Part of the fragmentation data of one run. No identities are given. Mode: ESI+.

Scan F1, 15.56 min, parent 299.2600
strong (over 10%): m/z 281.1897 / 199.0661 / 282.2141 / 271.2423 / 221.1737 / 243.1332 / 239.1538 / 105.0926 / 215.1946 / 241.2109 / 203.1903 / 177.1962 / 263.2669 / 187.0539 / 135.1588
weak (up to 10%): m/z 264.2055 / 257.2664 / 253.3168 / 125.1410 / 237.2539 / 167.1888 / 245.2454 / 282.8175 / 169.1608 / 183.1333 / 151.0586 / 211.1058 / 195.2053 / 255.2947 / 225.2197 / 220.2521 / 165.1078 / 140.0857 / 217.1999 / 171.1609 / 199.9574

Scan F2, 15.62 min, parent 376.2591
strong (over 10%): m/z 358.2159 / 359.1910 / 293.1521 / 340.3532 / 341.2823 / 302.1800 / 313.2065 / 256.0814
weak (up to 10%): m/z 157.1060 / 209.2054 / 344.1805 / 316.2304 / 348.3715 / 320.2089 / 292.2372 / 247.1184 / 332.2009 / 294.1935 / 290.2295 / 178.1292 / 255.2364 / 323.2369 / 165.1138 / 318.1631 / 272.1918 / 210.2029 / 288.1695 / 237.1456 / 299.2326 / 173.0299 / 246.2612 / 257.0902 / 334.0991 / 207.2014 / 250.1260 / 115.0817

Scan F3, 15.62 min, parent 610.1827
strong (over 10%): m/z 355.0693 / 285.0090 / 221.0839 / 299.0611 / 149.0445 / 239.0944 / 281.0505 / 400.9839
weak (up to 10%): m/z 415.0357 / 418.9946 / 167.0551 / 344.9757 / 266.9983 / 225.0426 / 489.0555

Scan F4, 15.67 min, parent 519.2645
strong (over 10%): m/z 419.2300 / 483.3422 / 136.0522 / 456.3191 / 383.2534 / 379.1996 / 184.1694
weak (up to 10%): m/z 453.3343 / 218.1303 / 100.0752 / 302.1938 / 170.1539 / 124.1117 / 425.3048 / 463.2544 / 182.1544 / 105.0337 / 123.1166 / 351.1335 / 202.1075 / 279.1019

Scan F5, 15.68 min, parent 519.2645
strong (over 10%): m/z 483.3957 / 419.2679 / 501.3069 / 502.3801
weak (up to 10%): m/z 383.2217 / 453.3272 / 459.2436 / 351.2417 / 461.3646 / 484.3476 / 487.4274 / 279.1021 / 379.3125

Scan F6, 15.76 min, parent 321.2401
strong (over 10%): m/z 303.2784 / 243.0955 / 293.3053 / 285.3355 / 217.2237 / 265.2921 / 263.2606 / 275.2656
weak (up to 10%): m/z 151.1388 / 207.2514 / 191.2259 / 261.2502 / 109.1424 / 279.2705 / 219.2779 / 123.1149 / 193.2202 / 177.0894 / 209.1897 / 195.1866 / 229.2036 / 235.1927 / 117.1038 / 245.2902 / 251.2929 / 289.1938 / 277.1813 / 247.2763 / 147.0694 / 203.1308 / 163.1506 / 304.1210 / 149.1502 / 221.1633 / 201.2316 / 249.1646

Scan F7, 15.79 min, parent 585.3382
strong (over 10%): m/z 371.2718 / 216.1213 / 538.4381
weak (up to 10%): m/z 298.2059 / 372.3247 / 453.3592 / 567.4016 / 331.1792 / 416.3180 / 568.5423 / 159.0378 / 397.3253

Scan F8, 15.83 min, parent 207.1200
strong (over 10%): m/z 129.0288 / 91.0254 / 189.0705
weak (up to 10%): m/z 137.0770 / 123.0829 / 151.0871 / 165.1334 / 179.0811

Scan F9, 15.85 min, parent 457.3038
strong (over 10%): m/z 399.2714 / 439.2595 / 457.3045 / 397.3719 / 440.3088 / 337.2258 / 331.2010
weak (up to 10%): m/z 421.3324 / 400.2725 / 335.2409 / 325.3073 / 307.3233 / 369.3169 / 288.2359 / 267.2880 / 422.3569 / 338.2976 / 297.3055 / 425.3890 / 257.2102 / 181.0977 / 401.3364 / 225.1675 / 251.2076 / 317.2651 / 384.3368 / 413.3801 / 291.2545 / 441.2546 / 309.2943 / 323.2565 / 361.2698 / 373.3001 / 238.1728 / 429.3641 / 383.3082

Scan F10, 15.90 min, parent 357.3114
strong (over 10%): m/z 339.2185 / 237.1116 / 217.0953 / 311.1990 / 321.1783
weak (up to 10%): m/z 301.1703 / 181.1541 / 104.9963 / 239.1843 / 340.2785 / 253.1392 / 263.1902 / 177.1014 / 235.1233 / 209.0591 / 219.0975 / 220.1611 / 297.3256 / 279.2403 / 243.1890 / 325.3214 / 287.2930 / 329.2297 / 149.1861 / 193.0705 / 298.2738 / 223.1557 / 207.1581 / 227.1848 / 293.3184

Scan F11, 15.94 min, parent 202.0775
strong (over 10%): m/z 184.1200 / 141.0744 / 142.0797 / 185.0970 / 159.1986
weak (up to 10%): m/z 160.1316 / 158.1434 / 160.9610 / 114.0429 / 174.1906 / 156.1440 / 177.1635 / 144.0714 / 133.0824

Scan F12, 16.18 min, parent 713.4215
strong (over 10%): m/z 216.1465 / 499.3316 / 581.4246 / 298.1910 / 416.3528 / 500.3073
weak (up to 10%): m/z 695.3903 / 538.4888 / 299.2287 / 582.4810 / 159.1568 / 696.5092 / 367.2863 / 242.1396 / 459.4467 / 525.3823 / 217.1616 / 655.5812 / 653.2014 / 406.3740

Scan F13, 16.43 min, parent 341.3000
strong (over 10%): m/z 281.2389 / 299.2271 / 223.1385 / 323.1501
weak (up to 10%): m/z 263.2237 / 221.0948 / 247.1025 / 219.1281 / 282.0112 / 245.1862 / 105.0485

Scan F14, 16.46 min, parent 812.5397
strong (over 10%): m/z 725.5753 / 605.6011 / 207.9571 / 795.6229 / 627.6917 / 714.7252 / 794.7150
weak (up to 10%): m/z 645.7113 / 454.3849 / 530.3405 / 726.5232 / 208.7682 / 754.0865 / 606.4583 / 727.4650 / 628.5187 / 548.5065

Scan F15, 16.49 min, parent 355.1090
strong (over 10%): m/z 287.1449 / 299.1371 / 337.2422 / 231.0654 / 281.2312 / 219.1042 / 309.2647 / 263.2130
weak (up to 10%): m/z 233.1332 / 336.3198 / 119.0018 / 235.1305 / 267.0714 / 338.3016 / 295.2344 / 319.2025 / 237.1819 / 323.2224 / 161.0820 / 193.1051 / 322.2624 / 313.2302 / 207.1930 / 251.1693 / 277.2273 / 297.1574 / 149.0562 / 255.1425 / 217.1485 / 117.0849 / 104.9713 / 245.3061 / 167.2024

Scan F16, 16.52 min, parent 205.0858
strong (over 10%): m/z 149.1070 / 135.1633 / 163.0794 / 177.1710 / 188.1229
weak (up to 10%): m/z 200.1324 / 175.0099 / 147.1738 / 145.1668 / 133.1450 / 199.1297 / 117.1327 / 164.0023 / 84.1204 / 121.0486

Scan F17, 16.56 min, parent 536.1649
strong (over 10%): m/z 299.0611 / 149.0446 / 281.0506 / 344.9758 / 167.0551 / 415.0354 / 359.0277 / 221.0840
weak (up to 10%): m/z 223.0631 / 225.0424 / 239.0944 / 326.9650 / 341.0172 / 355.0698 / 147.0653

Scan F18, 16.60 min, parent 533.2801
strong (over 10%): m/z 516.4100 / 515.3622 / 533.2742 / 413.2760 / 524.8301 / 501.3697 / 497.2646 / 473.3174 / 514.4084 / 475.3867
weak (up to 10%): m/z 195.0372 / 457.2821 / 489.1887 / 445.3473 / 337.2826 / 459.2484 / 498.2916 / 421.2784 / 487.3010 / 463.0703 / 443.3781 / 470.3338 / 448.3828 / 335.2356 / 257.1256 / 397.1841 / 403.3251 / 327.2108 / 474.4077 / 311.2178 / 477.3187 / 472.4305 / 429.3949 / 365.3541 / 418.8819 / 437.3489

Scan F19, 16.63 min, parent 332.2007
strong (over 10%): m/z 290.2484 / 107.0485 / 312.6627 / 206.2392 / 251.9570 / 244.9230 / 297.8552

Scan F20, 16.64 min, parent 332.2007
strong (over 10%): m/z 314.2648 / 315.1987 / 297.2249 / 219.1365 / 290.3094 / 276.2086 / 274.1017 / 286.2542 / 244.2152
weak (up to 10%): m/z 288.2326 / 226.2442 / 211.0587 / 254.2263 / 227.0549 / 255.3018 / 287.2115 / 248.1410 / 275.0751 / 304.3237 / 258.2176 / 256.0576 / 174.0258 / 261.8536 / 111.0795 / 183.1756 / 230.2065 / 272.2439 / 279.1184 / 303.1107 / 298.3686 / 151.1919 / 251.2227 / 270.1845 / 210.1084 / 259.1487 / 212.1056

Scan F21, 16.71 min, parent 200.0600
strong (over 10%): m/z 158.0846 / 140.0612 / 139.0952
weak (up to 10%): m/z 158.9814 / 182.1732 / 183.1591 / 172.1109 / 181.1614 / 140.9876

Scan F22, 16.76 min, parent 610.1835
strong (over 10%): m/z 355.0693 / 285.0090 / 299.0611 / 221.0839 / 149.0446 / 239.0944 / 281.0505 / 400.9841 / 418.9942 / 344.9759 / 167.0551 / 266.9981
weak (up to 10%): m/z 415.0352 / 225.0424 / 268.9779 / 326.9647 / 359.0280 / 339.0370

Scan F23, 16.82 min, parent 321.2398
strong (over 10%): m/z 303.2892 / 285.2840 / 261.1978 / 235.2867
weak (up to 10%): m/z 243.2284 / 217.1920 / 151.1934 / 193.2080 / 233.1818 / 156.1816 / 123.0741 / 304.0500 / 137.1317 / 179.2083 / 163.1592 / 109.1506 / 191.1764 / 121.1294 / 263.2582 / 265.0748 / 205.2318 / 181.1754 / 247.2525 / 279.3266 / 195.1544 / 219.2220 / 223.2181 / 198.1267 / 229.2004 / 245.2881 / 237.2980 / 275.2827 / 177.1570 / 135.1570 / 251.2233 / 289.3028

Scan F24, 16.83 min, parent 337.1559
strong (over 10%): m/z 319.2855 / 301.2694 / 259.2131
weak (up to 10%): m/z 291.2426 / 295.2664 / 277.2220 / 279.1422 / 231.1918 / 281.2132 / 309.2732 / 320.3257 / 209.2550 / 167.1661 / 151.1290 / 233.1720 / 191.2430 / 107.0648 / 235.2298 / 263.1195 / 221.2057 / 181.1330 / 273.1992 / 217.1353 / 123.0539 / 137.1619 / 149.0801 / 189.1856 / 179.1933 / 292.2318 / 253.2518 / 169.2086 / 195.1932 / 127.1368

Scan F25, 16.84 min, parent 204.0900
strong (over 10%): m/z 200.0543 / 198.0465 / 199.1610 / 144.1169 / 162.0824
weak (up to 10%): m/z 201.1104 / 197.0691 / 202.1737 / 130.1657 / 187.1323 / 143.0617 / 186.2263

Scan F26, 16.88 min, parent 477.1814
strong (over 10%): m/z 459.3054 / 460.3139 / 417.2606 / 458.3866 / 419.2565 / 336.2844
weak (up to 10%): m/z 357.2251 / 416.2243 / 441.3918 / 433.3868 / 418.3621 / 431.2847 / 421.3296 / 390.3464 / 442.3236 / 355.2639 / 376.3584 / 255.1169 / 359.2481 / 342.3170 / 393.1722 / 401.4828 / 364.2239 / 137.1010 / 239.0972 / 343.2481 / 221.2220 / 389.2460 / 435.1585 / 371.3061 / 370.1506 / 440.4166 / 432.5168 / 404.4389 / 468.1221 / 337.3253

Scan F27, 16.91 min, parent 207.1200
strong (over 10%): m/z 129.0311 / 91.0686 / 189.1201
weak (up to 10%): m/z 151.0565 / 163.1603

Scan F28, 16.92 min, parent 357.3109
strong (over 10%): m/z 339.2081 / 340.2240 / 227.1020 / 228.0943 / 237.0965 / 314.9957 / 301.1342
weak (up to 10%): m/z 321.2774 / 219.1806 / 245.2240 / 225.1065 / 235.1891 / 325.2212 / 311.0936 / 265.2838 / 229.0314 / 252.1586 / 105.0696 / 253.1562 / 263.2032 / 312.1846 / 254.2969 / 297.1409 / 283.2420 / 217.0755 / 222.0910 / 279.1779 / 236.2206 / 115.1063 / 205.1343 / 329.2559 / 239.1306 / 341.0368 / 163.1567 / 209.0373 / 208.1809

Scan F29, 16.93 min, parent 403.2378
strong (over 10%): m/z 385.3168 / 283.2271 / 386.1959 / 345.2956 / 329.1558 / 347.1946 / 343.2175 / 384.4204 / 367.3197 / 371.3815 / 375.3338
weak (up to 10%): m/z 368.2967 / 361.0862 / 284.2246 / 271.1262 / 357.3186 / 255.1958 / 333.1940 / 195.1689 / 319.1761 / 301.2232 / 395.3459 / 257.2643 / 137.0578 / 220.2199 / 235.1348 / 221.1352 / 327.1324 / 303.1328 / 238.7363 / 267.2041 / 339.3422 / 325.2332 / 297.2229 / 291.2439 / 198.9230

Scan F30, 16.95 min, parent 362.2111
strong (over 10%): m/z 345.1609 / 344.2609 / 327.0948 / 309.1173 / 224.1994
weak (up to 10%): m/z 262.2495 / 302.2275 / 306.3004 / 320.2506 / 205.1470 / 289.2417 / 305.3406 / 207.1274 / 321.3229 / 122.9797 / 250.1127 / 292.2003 / 303.2073 / 149.0897 / 233.2131 / 334.3875 / 139.0618 / 264.1855 / 299.1962 / 284.1833 / 235.1658 / 247.3103 / 232.0667 / 220.1864 / 240.2054 / 257.0883 / 237.1393 / 246.1517 / 308.2341 / 283.1485 / 157.1323

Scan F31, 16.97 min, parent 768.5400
strong (over 10%): m/z 133.0855 / 291.2311 / 247.2051 / 292.2346 / 248.2085 / 134.0888 / 293.2377 / 121.0645 / 90.0629 / 177.1118 / 147.0801 / 249.2117 / 165.0906 / 131.0701
weak (up to 10%): m/z 178.1149 / 122.0680 / 166.0938 / 135.0903 / 149.0947 / 148.0832 / 175.0966 / 207.9976 / 91.0636 / 193.1228 / 273.2211 / 274.2223 / 209.1169 / 191.1059 / 150.0993 / 210.1209 / 167.1033 / 164.1146 / 275.2246 / 198.1485 / 179.1149

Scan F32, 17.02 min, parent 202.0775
strong (over 10%): m/z 184.1643 / 141.1787 / 142.0599 / 185.1093 / 142.9774 / 156.0956 / 160.0842
weak (up to 10%): m/z 159.1727 / 161.0270 / 115.9763 / 187.1641

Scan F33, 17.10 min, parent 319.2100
strong (over 10%): m/z 197.1099 / 301.2075 / 263.1047 / 207.0634 / 179.0592 / 261.2731
weak (up to 10%): m/z 165.0474 / 137.0888 / 283.2726 / 219.1623 / 277.3065 / 149.0858 / 151.1135 / 302.2397 / 193.0406 / 273.2264 / 169.1823 / 163.0793 / 135.0962 / 235.1811 / 191.1350 / 217.1667 / 177.0892 / 233.2437 / 263.9365 / 249.1136 / 205.1251 / 300.2250 / 259.1660 / 123.1649 / 287.3312 / 139.1620 / 161.0871 / 215.0762 / 237.1193 / 195.1090

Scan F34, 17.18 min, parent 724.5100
strong (over 10%): m/z 133.0855 / 291.2314 / 292.2344 / 248.2083 / 247.2049 / 134.0888 / 165.0907 / 121.0644 / 90.0629 / 293.2373 / 177.1118 / 249.2119 / 147.0801
weak (up to 10%): m/z 135.0899 / 178.1155 / 131.0704 / 166.0936 / 149.0964 / 274.2232 / 273.2204 / 163.1115 / 275.2268 / 553.2606 / 122.0682 / 193.1245 / 167.1045 / 289.2061 / 357.1592 / 608.6957 / 313.0697 / 285.9333 / 366.3259 / 137.0068 / 120.9266

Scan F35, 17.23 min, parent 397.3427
strong (over 10%): m/z 379.2852 / 337.3219 / 380.2351 / 338.2292 / 361.2747 / 297.2068
weak (up to 10%): m/z 341.1874 / 277.2459 / 351.2274 / 275.2149 / 339.2413 / 149.1311 / 323.1992 / 309.3352 / 369.2991 / 267.1852 / 365.2795 / 253.2342 / 135.1563 / 291.3378 / 219.1522 / 235.1780 / 251.0724 / 225.1460 / 209.1375 / 265.2613 / 353.3024 / 279.2150 / 281.2112 / 356.2925 / 169.1704 / 381.0504 / 355.4213 / 322.1982 / 203.0453 / 285.2089

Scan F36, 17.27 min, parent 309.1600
strong (over 10%): m/z 231.1116 / 205.0866 / 291.2592 / 217.1171 / 129.0501 / 105.0455
weak (up to 10%): m/z 181.1659 / 193.0562 / 153.0718 / 277.2234 / 117.0603 / 273.2353 / 231.8015 / 179.1760 / 167.1109 / 295.1670 / 292.1945 / 263.2710 / 218.0247 / 253.2222 / 151.1872 / 249.2588 / 294.0641

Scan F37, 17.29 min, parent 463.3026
strong (over 10%): m/z 405.2899 / 445.3625 / 446.1947 / 407.2510 / 376.3540 / 325.2672
weak (up to 10%): m/z 193.0833 / 370.8982 / 427.1817 / 444.3684 / 403.3080 / 419.3734 / 247.2439 / 164.9865 / 406.1564 / 323.3088 / 221.1404 / 454.8797 / 343.2437 / 431.2071 / 417.3140 / 341.2820 / 236.1683 / 404.3672 / 428.2658 / 251.2226 / 231.1181 / 345.2919 / 327.2185 / 269.3208 / 363.4084 / 349.3567 / 389.3005

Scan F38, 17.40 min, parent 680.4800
strong (over 10%): m/z 133.0856 / 292.2348 / 291.2313 / 134.0889 / 247.2050 / 248.2084 / 293.2378 / 177.1118 / 90.0630 / 165.0908 / 121.0645 / 249.2117 / 147.0799 / 166.0941
weak (up to 10%): m/z 178.1147 / 131.0700 / 135.0899 / 122.0679 / 149.0955 / 148.0838 / 209.1165 / 175.0958 / 274.2239 / 210.1200 / 91.0638 / 191.1070 / 91.0542 / 662.3116 / 192.1098 / 578.3538 / 132.0726 / 150.0992 / 273.2214 / 336.2625 / 211.1356 / 163.1124

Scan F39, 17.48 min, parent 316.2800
strong (over 10%): m/z 298.2814 / 299.1744 / 281.3040 / 274.2358 / 284.2121 / 194.1558 / 253.2505
weak (up to 10%): m/z 118.0577 / 254.2471 / 307.3299 / 272.1230 / 200.1345 / 214.0857 / 271.2884 / 268.3185 / 239.2589 / 234.2854 / 176.2287 / 308.0140 / 258.3089 / 233.2574 / 261.0426 / 270.1812 / 224.1674 / 289.2926 / 185.1259 / 106.0268 / 150.0741 / 123.0835 / 260.1789 / 142.0681 / 241.1596 / 227.1375 / 171.1377 / 207.9755 / 149.1876

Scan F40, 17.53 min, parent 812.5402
strong (over 10%): m/z 725.6179 / 207.9790 / 605.6661 / 627.6396 / 714.6731 / 795.6442
weak (up to 10%): m/z 645.6573 / 454.2866 / 794.6815 / 528.3871 / 754.6677

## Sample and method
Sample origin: Homo sapiens
Mass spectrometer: LTQ Orbitrap Velos
Preparation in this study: MPLEx chloroform/methanol extraction of cells; lipid (organic) phase dried and analysed by reversed-phase LC-MS/MS on LTQ Orbitrap Velos, positive mode, HSS T3 column.
Sample: material: primary human airway epithelial cells; time: 48 h; extract: MPLEx chloroform/methanol, lipid phase; treatment: mock infection; method: lipidomics, positive mode, LC-MS/MS, LTQ Orbitrap Velos
Project: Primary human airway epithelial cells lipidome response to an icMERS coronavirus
